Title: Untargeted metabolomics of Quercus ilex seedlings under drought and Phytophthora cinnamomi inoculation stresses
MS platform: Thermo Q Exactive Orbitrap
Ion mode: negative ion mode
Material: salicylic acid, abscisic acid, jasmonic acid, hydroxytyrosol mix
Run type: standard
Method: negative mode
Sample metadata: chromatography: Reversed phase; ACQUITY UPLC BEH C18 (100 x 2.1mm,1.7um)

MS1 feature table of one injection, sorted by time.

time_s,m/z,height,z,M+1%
614,520.385,3.6e5,-,-
614,464.878,3.2e5,-,-
614,241.914,1.7e5,-,-
614,210.884,1.4e5,-,-
614,526.848,1.2e5,-,-
615,174.964,1.3e5,-,-
615,365.140,6.5e5,1,19
615,112.972,3.2e5,-,-
615,248.972,3.0e5,-,-
615,396.877,1.5e5,-,-
615,302.899,1.2e5,-,-
615,159.030,1.1e5,-,-
615,501.115,1.1e5,-,-
615,212.979,9.0e4,-,-
616,113.555,6.3e5,-,-
616,314.938,2.2e5,-,-
616,450.913,1.2e5,-,-
616,458.837,1.2e5,-,-
616,164.998,8.2e4,-,-
617,447.143,6.2e5,-,-
617,112.421,3.4e5,-,-
617,112.940,1.2e5,-,-
617,197.027,1.2e5,-,-
617,219.014,1.0e5,-,-
617,450.898,9.0e4,-,-
617,250.903,8.5e4,-,-
618,367.246,9.0e5,-,-
618,761.390,5.2e5,-,-
618,279.163,1.6e5,-,-
618,128.959,1.6e5,-,-
618,640.839,1.2e5,-,-
618,136.891,1.1e5,-,-
618,96.973,1.0e5,-,-
619,249.149,6.7e5,-,-
619,515.130,2.9e5,-,-
619,435.234,2.9e5,-,-
619,583.118,1.7e5,-,-
619,390.874,1.3e5,-,-
619,306.919,7.7e5,-,-
619,205.034,1.2e5,-,-
